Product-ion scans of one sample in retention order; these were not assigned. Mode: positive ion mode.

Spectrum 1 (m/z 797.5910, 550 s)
146.9814,20 | 184.0738,100 | 185.0757,4 | 478.3321,5 | 502.3305,7 | 504.3462,12 | 506.3639,5 | 577.5206,5 | 599.5067,5 | 603.5358,7 | 625.5168,12 | 626.5172,5 | 655.5661,27 | 656.5676,11 | 723.4908,5 | 739.4713,4 | 749.5130,13 | 750.5099,6 | 782.5647,8 | 783.5656,4 | 786.6017,10 | 787.6041,4

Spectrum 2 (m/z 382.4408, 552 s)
381.3325,4 | 382.3834,4 | 382.4409,100

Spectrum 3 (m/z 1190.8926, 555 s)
86.0964,3 | 146.9827,16 | 184.0737,85 | 185.0765,5 | 603.5309,4 | 625.5176,11 | 626.5235,3 | 723.4966,6 | 749.5095,18 | 750.5137,9 | 751.5286,3 | 782.5652,19 | 783.5732,9 | 784.5864,2 | 786.5132,3 | 786.5993,37 | 787.6049,21 | 788.6097,4 | 808.5826,100 | 809.4561,3 | 809.5891,48 | 810.5895,9

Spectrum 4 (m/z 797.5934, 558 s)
86.0963,5 | 146.9825,18 | 184.0733,100 | 185.0768,6 | 478.3307,3 | 502.3215,5 | 504.3411,3 | 506.3682,3 | 577.5309,3 | 603.5369,6 | 625.5200,9 | 626.5255,4 | 655.5690,18 | 656.5699,6 | 723.4910,4 | 737.4820,3 | 749.5101,10 | 750.5197,3 | 782.5634,9 | 783.5690,3 | 786.6006,8 | 787.6035,5

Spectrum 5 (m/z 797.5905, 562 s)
86.0966,3 | 124.9973,3 | 146.9818,13 | 184.0734,100 | 185.0750,6 | 478.3320,3 | 502.3277,4 | 504.3452,2 | 505.3416,2 | 506.3574,4 | 599.5052,3 | 603.5329,3 | 625.5166,5 | 655.5678,11 | 656.5675,5 | 723.4908,2 | 749.5070,7 | 750.5191,2 | 782.5670,4 | 786.5997,6 | 787.5986,3

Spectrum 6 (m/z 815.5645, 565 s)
86.0965,2 | 146.9814,3 | 184.0736,100 | 185.0768,8 | 186.0773,2 | 502.3301,21 | 503.3335,7 | 504.3428,4 | 506.3615,12 | 507.3632,4 | 524.2645,2 | 603.5373,6 | 604.5339,3 | 811.5837,3 | 812.6143,8 | 813.6167,6

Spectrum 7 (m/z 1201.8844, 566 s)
86.0961,2 | 146.9820,13 | 184.0741,15 | 603.5286,5 | 604.5432,2 | 625.5210,9 | 626.5204,5 | 749.5069,22 | 750.5168,10 | 751.5141,2 | 786.6042,3 | 787.6025,3 | 808.5853,100 | 809.5858,47 | 810.5901,15 | 811.5987,4

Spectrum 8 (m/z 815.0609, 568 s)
146.9808,4 | 184.0733,100 | 185.0759,8 | 502.3303,16 | 503.3317,4 | 504.3414,3 | 506.3640,9 | 507.3634,4 | 603.5332,4 | 604.5383,3 | 752.5190,3 | 811.5959,5 | 812.6132,10

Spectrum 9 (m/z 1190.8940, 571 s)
86.0978,2 | 146.9807,12 | 184.0737,100 | 185.0770,7 | 603.5380,4 | 625.5146,12 | 626.5208,4 | 723.4892,2 | 749.5093,23 | 750.5141,8 | 751.5201,2 | 782.5688,12 | 783.5703,6 | 786.6031,49 | 787.6046,21 | 788.6064,6 | 808.5826,80 | 809.5876,38 | 810.5872,11

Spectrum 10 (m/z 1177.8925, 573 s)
86.0961,5 | 146.9821,10 | 184.0732,100 | 185.0749,5 | 625.5210,5 | 626.5206,4 | 723.4969,7 | 724.4950,4 | 749.5102,12 | 750.5172,6 | 760.5848,17 | 761.5859,9 | 780.5474,4 | 782.5690,31 | 783.5707,11 | 784.5768,5 | 786.6003,29 | 787.6057,14 | 788.6085,4 | 808.5825,45 | 809.5901,19 | 810.5889,6

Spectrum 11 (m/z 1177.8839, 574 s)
86.0958,2 | 146.9818,11 | 184.0738,100 | 185.0779,6 | 599.5036,3 | 603.5352,2 | 625.5197,3 | 723.4930,5 | 749.5104,11 | 750.5128,3 | 751.5131,2 | 760.5845,15 | 761.5861,7 | 782.5677,27 | 783.5721,10 | 784.5648,4 | 786.6017,30 | 787.6080,15 | 788.6047,3 | 808.5818,43 | 809.5862,17 | 810.5868,6

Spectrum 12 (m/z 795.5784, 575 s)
86.0963,5 | 146.9815,16 | 164.9921,2 | 184.0736,100 | 185.0791,5 | 502.3347,2 | 577.5256,3 | 599.5087,3 | 603.5389,2 | 604.5324,2 | 625.5172,9 | 626.5225,3 | 653.5446,2 | 655.5641,9 | 656.5640,4 | 723.4852,2 | 749.5148,9 | 750.5137,5 | 782.5692,8 | 783.5699,5 | 786.6022,14 | 787.6104,8

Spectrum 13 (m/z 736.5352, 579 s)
184.0734,100 | 185.0766,8 | 433.2372,2 | 734.5738,4 | 736.5328,23

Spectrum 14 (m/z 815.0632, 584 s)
86.0964,3 | 146.9806,3 | 184.0736,100 | 185.0768,9 | 502.3287,12 | 503.3320,4 | 506.3633,11 | 507.3586,2 | 603.5362,4 | 628.5298,2 | 811.6049,5 | 812.6132,12

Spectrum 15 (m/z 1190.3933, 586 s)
86.0964,2 | 146.9817,11 | 184.0733,100 | 185.0770,6 | 311.2978,3 | 603.5369,4 | 625.5132,10 | 626.5199,6 | 723.4962,3 | 749.5092,19 | 750.5177,10 | 751.5157,3 | 782.5651,9 | 783.5734,6 | 786.6041,53 | 787.6033,23 | 788.6059,4 | 800.6078,3 | 808.5836,83 | 809.5871,45 | 810.5903,10 | 811.5946,3

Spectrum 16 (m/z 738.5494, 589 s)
123.1156,1 | 184.0736,11 | 185.0770,1 | 306.2856,2 | 313.2740,1 | 433.2317,3 | 484.3303,1 | 597.4872,6 | 598.4916,2 | 599.4972,1 | 738.5500,100

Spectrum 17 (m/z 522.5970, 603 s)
184.0750,7 | 270.3221,2 | 520.5082,2 | 520.5559,3 | 522.5981,100

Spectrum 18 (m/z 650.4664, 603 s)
184.0746,6 | 252.2700,7 | 264.2691,39 | 265.2762,12 | 282.2789,9 | 311.2957,20 | 312.2966,7 | 650.4680,100

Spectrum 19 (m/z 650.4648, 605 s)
252.2686,6 | 264.2666,24 | 265.2744,6 | 282.2791,5 | 311.2936,9 | 312.2988,5 | 506.3561,5 | 647.5321,5 | 650.4672,100

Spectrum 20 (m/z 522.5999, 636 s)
270.3135,3 | 381.3347,3 | 522.5974,100

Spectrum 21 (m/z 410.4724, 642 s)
156.1391,5 | 408.4220,21 | 410.4723,100

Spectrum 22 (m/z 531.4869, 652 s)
531.3800,14 | 531.4874,100

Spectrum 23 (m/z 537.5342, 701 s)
281.2967,15 | 282.2800,100 | 283.2847,21 | 284.2876,4 | 299.3059,24 | 300.3110,7 | 534.5634,8 | 535.5475,4 | 537.5314,5

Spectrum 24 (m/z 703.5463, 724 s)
195.7928,4 | 226.9509,4 | 293.2107,4 | 321.2422,9 | 322.2455,5 | 383.3097,4 | 448.3082,4 | 449.3228,4 | 615.4766,4 | 703.5493,100

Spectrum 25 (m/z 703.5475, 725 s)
226.9545,4 | 293.2141,5 | 321.2401,20 | 322.2453,4 | 383.3200,6 | 411.3518,3 | 447.3070,7 | 615.4946,7 | 616.5023,4 | 703.5500,100

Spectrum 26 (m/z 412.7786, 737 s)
81.0708,3 | 86.0974,9 | 125.0004,10 | 136.9323,4 | 154.9424,9 | 163.0154,13 | 172.9525,8 | 181.0245,3 | 184.0720,5 | 190.9622,6 | 210.9672,6 | 228.9779,8 | 319.1943,15 | 320.2032,5 | 337.2053,100 | 338.2077,17 | 339.2210,6 | 341.2328,6 | 355.2167,12 | 356.2265,3 | 359.2473,11 | 360.2249,3

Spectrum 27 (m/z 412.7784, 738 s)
86.0956,7 | 124.9997,11 | 136.9322,6 | 154.9404,11 | 163.0145,16 | 172.9530,9 | 181.0261,8 | 184.0746,5 | 190.9625,5 | 210.9682,5 | 228.9800,7 | 246.9901,4 | 319.1937,16 | 323.2252,4 | 337.2053,100 | 338.2086,21 | 339.2197,9 | 341.2363,5 | 342.2395,3 | 355.2163,13 | 356.2219,4 | 359.2466,9

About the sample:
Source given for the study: food metagenome
MS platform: maXis
Preparation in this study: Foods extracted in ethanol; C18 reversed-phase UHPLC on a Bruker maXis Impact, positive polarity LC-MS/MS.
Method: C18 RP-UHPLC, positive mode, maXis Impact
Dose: 10x dilution
Extract: ethanol
Material: food
Study: FOOD Project - Plate 1
Accession: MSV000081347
